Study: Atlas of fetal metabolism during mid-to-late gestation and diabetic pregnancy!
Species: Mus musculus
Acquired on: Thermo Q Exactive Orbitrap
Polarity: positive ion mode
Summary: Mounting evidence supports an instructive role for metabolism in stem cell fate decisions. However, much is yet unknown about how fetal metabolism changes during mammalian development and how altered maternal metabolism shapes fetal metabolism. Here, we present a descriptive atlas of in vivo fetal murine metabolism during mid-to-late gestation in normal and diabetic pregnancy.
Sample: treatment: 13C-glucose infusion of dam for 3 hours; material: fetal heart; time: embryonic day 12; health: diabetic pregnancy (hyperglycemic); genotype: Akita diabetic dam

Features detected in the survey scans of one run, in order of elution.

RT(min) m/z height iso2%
4.15 329.0833 2.2e4 -
4.15 171.0881 1.7e4 -
4.15 245.0763 1.3e4 -
4.15 365.0952 1.3e4 -
4.21 119.0703 2.1e5 -
4.21 298.1659 1.1e5 -
4.21 281.1395 1.0e5 -
4.21 302.1240 6.2e4 -
4.21 227.1383 4.6e4 -
4.21 159.0623 3.6e4 -
4.21 231.1074 3.3e4 -
4.21 297.1700 3.1e4 -
4.21 356.1535 2.9e4 -
4.21 280.1434 2.7e4 -
4.21 330.0587 2.6e4 -
4.21 148.0965 2.6e4 -
4.21 251.1277 1.9e4 -
4.21 163.1066 1.9e4 -
4.21 141.1131 1.5e4 -
4.21 117.1023 1.4e4 -
4.21 113.0347 1.3e4 -
4.26 928.3227 9.0e4 -
4.26 254.1398 4.5e4 -
4.26 240.1085 4.3e4 -
4.26 755.1901 3.9e4 -
4.26 168.0945 3.3e4 -
4.26 930.3222 2.4e4 -
4.26 253.1283 1.9e4 -
4.31 562.1863 1.4e5 -
4.31 212.0840 1.2e5 -
4.31 268.1747 6.6e4 -
4.31 129.1023 5.1e4 -
4.31 159.0275 3.6e4 -
4.31 138.0427 2.8e4 -
4.37 112.0506 1.2e5 -
4.37 212.1288 1.2e5 -
4.37 198.0869 6.0e4 -
4.37 350.1436 4.3e4 -
4.37 161.0918 4.0e4 -
4.37 132.0942 3.9e4 -
4.37 412.2332 3.3e4 -
4.37 817.2618 2.4e4 -
4.37 78.6916 2.3e4 -
4.37 426.1510 2.1e4 -
4.37 232.1284 1.5e4 -
4.42 268.1397 2.3e5 -
4.42 720.2356 1.7e5 -
4.42 132.1063 1.3e5 -
4.42 174.0757 1.2e5 -
4.42 168.0764 1.1e5 -
4.42 298.1850 1.0e5 -
4.42 200.2370 9.2e4 -
4.42 132.0816 7.3e4 -
4.42 359.1210 6.1e4 -
4.42 420.1787 5.9e4 -
4.42 511.6810 5.0e4 -
4.42 241.0790 3.8e4 -
4.42 212.0533 3.7e4 -
4.42 357.0595 3.3e4 -
4.42 438.1959 2.7e4 -
4.42 74.0970 2.1e4 -
4.42 201.1231 1.9e4 -
4.42 307.1503 1.9e4 -
4.47 79.6923 2.3e5 -
4.47 132.1193 2.3e5 -
4.47 204.0940 2.1e5 -
4.47 132.0956 1.5e5 -
4.47 192.0650 1.3e5 -
4.47 204.0829 1.2e5 -
4.47 222.1070 1.0e5 -
4.47 132.0803 8.0e4 -
4.47 79.8037 7.6e4 -
4.47 396.1212 5.2e4 -
4.47 350.1909 3.8e4 -
4.47 717.2998 2.6e4 -
4.47 231.0735 2.6e4 -
4.47 203.8897 2.6e4 -
4.47 172.1097 2.0e4 -
4.47 756.1926 1.9e4 -
4.47 135.0665 1.7e4 -
4.47 717.0139 1.5e4 -
4.47 79.9139 1.4e4 -
4.53 132.0965 1.5e5 -
4.53 197.1127 9.7e4 -
4.53 132.0897 5.2e4 -
4.53 126.0774 5.2e4 -
4.53 173.1281 5.1e4 -
4.53 152.0702 4.9e4 -
4.53 576.2105 3.5e4 -
4.53 547.6731 2.4e4 -
4.53 144.1205 1.4e4 -
4.58 132.1178 2.3e5 -
4.58 204.1097 1.8e5 -
4.58 130.0497 1.7e5 -
4.58 132.1418 1.7e5 -
4.58 204.0424 1.6e5 -
4.58 200.1756 1.3e5 -
4.58 204.1383 7.7e4 -
4.58 729.2349 5.4e4 -
4.58 312.1102 4.9e4 -
4.58 929.3251 4.7e4 -
4.58 132.1101 4.2e4 -
4.58 514.3108 4.2e4 -
4.58 746.2316 4.1e4 -
4.58 190.0821 3.2e4 -
4.58 717.4412 1.7e4 -
4.63 118.0990 1.5e5 -
4.63 370.2325 1.4e5 -
4.63 85.0281 1.4e5 -
4.63 187.1074 1.4e5 -
4.63 736.7401 1.3e5 -
4.63 186.1121 1.2e5 -
4.63 673.2444 9.8e4 -
4.63 102.0664 4.7e4 -
4.63 76.0762 4.7e4 -
4.63 504.1640 2.4e4 -
4.63 658.2046 2.3e4 -
4.68 747.2690 1.9e5 15
4.68 677.2102 1.9e5 -
4.68 204.1013 1.6e5 -
4.68 204.1414 1.5e5 -
4.68 204.1357 1.2e5 -
4.68 132.1115 8.1e4 -
4.68 132.0908 7.7e4 -
4.68 217.1176 6.8e4 -
4.68 132.1084 6.5e4 -
4.68 145.0492 6.1e4 -
4.68 259.1029 5.6e4 -
4.68 512.1823 3.8e4 -
4.68 282.1448 3.4e4 -
4.68 674.2119 3.1e4 -
4.68 117.1388 2.8e4 -
4.68 233.1128 2.2e4 -
4.68 204.0698 2.2e4 -
4.73 280.1382 1.3e5 -
4.73 146.0808 1.2e5 -
4.73 745.2298 8.7e4 -
4.73 204.1068 8.5e4 -
4.73 133.0989 8.4e4 -
4.73 100.1116 3.9e4 -
4.73 204.3548 3.8e4 -
4.73 318.1305 3.6e4 -
4.73 159.0761 3.4e4 -
4.73 368.2002 3.2e4 -
4.73 127.1230 3.0e4 -
4.73 491.2523 2.5e4 -
4.73 191.1023 2.4e4 -
4.73 343.3139 2.0e4 -
4.73 707.7192 1.8e4 -
4.78 118.0945 2.2e5 -
4.78 132.0607 1.4e5 -
4.78 118.0791 1.0e5 -
4.78 286.1583 8.1e4 -
4.78 186.1599 8.1e4 -
4.78 614.1797 5.9e4 -
4.78 205.1184 5.9e4 -
4.78 140.0339 5.2e4 -
4.78 78.7474 4.0e4 -
4.78 371.2361 3.7e4 -
4.78 759.2450 3.6e4 -
4.78 160.0421 3.5e4 -
4.78 150.0700 3.4e4 -
4.78 262.1279 3.2e4 -
4.78 672.7125 3.1e4 -
4.78 106.0644 2.4e4 -
4.78 248.1123 2.3e4 -
4.78 216.0858 2.1e4 -
4.78 75.1336 2.1e4 -
4.78 206.0501 1.9e4 -
4.84 189.0866 2.3e5 -
4.84 204.1568 2.2e5 -
4.84 104.0531 1.9e5 -
4.84 204.1976 1.7e5 -
4.84 212.0592 1.1e5 -
4.84 535.2056 6.0e4 -
4.84 388.1888 4.8e4 -
4.84 757.2265 4.7e4 -
4.84 248.1061 4.5e4 -
4.84 413.3726 4.4e4 -
4.84 102.0552 4.2e4 -
4.84 368.1026 4.2e4 -
4.84 286.0961 3.5e4 -
4.84 538.2311 3.3e4 -
4.84 891.7889 3.1e4 -
4.84 184.0602 2.6e4 -
4.84 736.1894 2.4e4 -
4.84 368.2071 2.4e4 -
4.84 205.0473 2.4e4 -
4.84 248.0440 2.0e4 -
4.84 149.1170 2.0e4 -
4.89 765.2256 1.5e5 -
4.89 235.1645 1.2e5 -
4.89 151.0575 1.1e5 -
4.89 342.3103 9.1e4 -
4.89 392.1471 8.3e4 -
4.89 151.0549 5.8e4 -
4.89 78.6917 5.8e4 -
4.89 321.2012 4.6e4 -
4.89 150.0501 4.5e4 -
4.89 406.0821 4.2e4 -
4.89 127.0727 3.6e4 -
4.89 119.1031 3.4e4 -
4.89 983.2945 3.3e4 -
4.89 329.0041 2.9e4 -
4.89 249.1459 2.8e4 -
4.89 363.1408 2.5e4 -
4.89 152.1277 2.0e4 -
4.94 118.1050 1.3e5 -
4.94 601.1956 6.4e4 -
4.94 719.7207 5.1e4 -
4.94 201.1957 4.7e4 -
4.94 150.0830 3.4e4 -
4.94 763.2307 2.9e4 -
4.94 307.1102 2.8e4 -
4.94 150.0449 2.7e4 -
4.94 420.1964 2.7e4 -
4.94 143.1063 1.7e4 -
4.99 118.0684 2.3e5 -
4.99 269.0872 1.8e5 -
4.99 201.0866 1.7e5 -
4.99 150.0385 1.4e5 -
4.99 572.2160 1.3e5 -
4.99 150.1064 9.2e4 -
4.99 119.0161 7.1e4 -
4.99 566.1686 6.1e4 -
4.99 194.0479 5.8e4 -
4.99 204.0472 5.3e4 -
4.99 911.7959 4.9e4 -
4.99 184.0635 4.1e4 -
4.99 170.0597 2.6e4 -
4.99 236.1124 1.8e4 -
4.99 130.0647 1.4e4 -
5.04 361.1450 2.3e5 -
5.04 118.0931 1.9e5 -
5.04 118.0507 1.7e5 -
5.04 150.0792 1.2e5 -
5.04 555.1784 9.1e4 -
5.04 212.1769 8.4e4 -
5.04 114.0550 8.3e4 -
5.04 118.0660 8.2e4 -
5.04 176.1277 8.1e4 -
5.04 657.2010 6.6e4 -
5.04 409.1856 6.0e4 -
5.04 820.2645 5.1e4 -
5.04 144.0804 5.1e4 -
5.04 136.0423 5.1e4 -
5.04 248.1932 4.7e4 -
5.04 175.0533 4.7e4 -
5.04 159.0913 4.1e4 -
5.04 722.2272 4.0e4 -
5.04 106.0500 3.4e4 -
5.04 177.1343 3.3e4 -
5.04 141.0292 3.2e4 -
5.04 893.7755 2.9e4 -
5.04 406.1808 2.8e4 -
5.04 155.0446 2.3e4 -
5.04 129.0658 2.2e4 -
5.04 186.1485 2.1e4 -
5.10 568.1708 1.9e5 -
5.10 118.1034 1.7e5 -
5.10 132.0654 9.2e4 -
5.10 884.7862 7.3e4 -
5.10 590.1532 6.9e4 -
5.10 308.0902 3.9e4 -
5.10 473.1766 3.3e4 -
5.10 339.0579 2.2e4 -
5.10 81.0452 1.9e4 -
5.10 154.9899 1.5e4 -
5.10 158.0962 1.5e4 -
5.15 157.0604 1.7e5 -
5.15 213.1227 1.4e5 -
5.15 154.0719 1.3e5 -
5.15 205.0816 9.5e4 -
5.15 146.0597 9.4e4 -
5.15 134.0995 6.5e4 -
5.15 162.1121 6.0e4 -
5.15 911.2945 4.9e4 -
5.15 782.2221 4.9e4 -
5.15 212.1153 4.7e4 -
5.15 390.1314 3.6e4 -
5.15 187.0362 3.4e4 -
5.15 251.1957 2.8e4 -
5.15 310.1488 2.7e4 -
5.15 380.1905 2.6e4 -
5.15 212.1204 2.3e4 -
5.15 104.0595 1.8e4 -
5.20 118.1213 1.1e5 -
5.20 261.1436 9.6e4 -
5.20 160.0601 9.5e4 -
5.20 382.1993 8.5e4 -
5.20 729.7335 7.9e4 -
5.20 201.0420 6.8e4 -
5.20 418.1631 6.8e4 -
5.20 295.1280 5.9e4 -
5.20 200.9770 5.7e4 -
5.20 261.0837 4.6e4 -
5.20 184.0713 4.4e4 -
5.20 201.1282 3.7e4 -
5.20 134.1589 3.5e4 -
5.20 212.1395 3.2e4 -
5.20 82.9891 3.0e4 -
5.20 201.0391 2.6e4 -
5.20 167.0448 2.6e4 -
5.20 227.1134 2.4e4 -
5.20 982.8085 2.2e4 -
5.20 232.1172 2.2e4 -
5.20 264.0601 1.6e4 -
5.25 838.2016 2.1e5 13
5.25 645.1047 7.7e4 -
5.25 119.0702 6.9e4 -
5.25 232.0938 6.6e4 -
5.25 279.0288 5.2e4 -
5.25 623.1235 4.5e4 -
5.25 450.0949 3.4e4 -
5.25 101.0600 3.4e4 -
5.25 342.2012 3.2e4 -
5.25 165.0308 3.0e4 -
5.25 501.0553 2.6e4 -
5.25 439.0519 2.5e4 -
5.25 431.0637 2.3e4 -
5.25 854.1751 2.2e4 -
5.25 409.0821 2.0e4 -
5.25 515.2021 2.0e4 -
5.30 116.1071 1.8e5 -
5.30 212.0864 1.7e5 -
5.30 239.0074 9.4e4 -
5.30 231.0969 7.0e4 -
5.30 212.1359 5.8e4 -
5.30 201.0832 5.5e4 -
5.30 276.1950 4.7e4 -
5.30 212.0779 4.0e4 -
5.30 814.2236 3.3e4 -
5.30 176.0914 3.3e4 -
5.30 327.0072 3.3e4 -
5.30 98.0967 3.2e4 -
5.30 634.1652 3.1e4 -
5.30 885.2860 3.0e4 -
5.30 658.2042 2.8e4 -
5.30 248.0944 2.7e4 -
5.30 168.0685 2.5e4 -
5.30 588.8581 2.3e4 -
5.30 244.0748 2.2e4 -
5.30 382.0915 2.0e4 -
5.30 226.1067 1.9e4 -
5.30 104.0827 1.8e4 -
5.30 896.7808 1.7e4 -
5.30 468.2425 1.7e4 -
5.30 198.1122 1.6e4 -
5.30 145.0968 1.5e4 -
5.36 212.1048 1.2e5 -
5.36 258.1189 1.1e5 -
5.36 348.1407 9.0e4 -
5.36 134.1343 7.9e4 -
5.36 445.0596 7.6e4 -
5.36 178.1070 3.8e4 -
5.36 466.1187 2.6e4 -
5.36 190.0494 2.4e4 -
5.36 301.0106 2.2e4 -
5.36 645.2066 2.0e4 -
5.36 894.7760 1.8e4 -
5.36 215.1384 1.7e4 -
5.36 304.2474 1.4e4 -
5.41 212.1292 2.2e5 11
5.41 175.0710 1.7e5 -
5.41 282.0824 1.0e5 -
5.41 212.1113 9.1e4 -
5.41 215.0937 8.6e4 -
5.41 245.0155 7.0e4 -
5.41 396.1073 4.9e4 -
5.41 212.0733 4.4e4 -
5.41 656.1459 4.2e4 -
5.41 529.2180 4.1e4 -
5.41 238.1277 3.9e4 -
5.41 266.1227 3.4e4 -
5.41 158.0445 3.0e4 -
5.41 123.0552 2.2e4 -
5.41 206.0663 1.7e4 -
5.41 227.1384 1.6e4 -
5.41 332.1842 1.4e4 -
5.46 212.0840 1.8e5 -
5.46 455.1792 1.6e5 -
5.46 356.2168 1.5e5 -
5.46 224.1123 1.3e5 -
5.46 212.0579 1.3e5 -
5.46 487.1769 1.0e5 -
5.46 377.1301 8.2e4 -
5.46 330.1301 7.4e4 -
5.46 210.0427 7.3e4 -
5.46 278.1225 6.6e4 -
5.46 187.0709 3.1e4 -
5.46 100.0396 2.9e4 -
5.46 422.1816 2.5e4 -
5.46 359.1836 2.4e4 -
5.46 292.1494 2.4e4 -
5.46 284.1426 2.3e4 -
5.46 238.1067 2.2e4 -
5.46 164.0736 2.1e4 -
5.46 127.0501 2.1e4 -
5.46 215.1022 2.1e4 -
5.46 245.0892 1.7e4 -
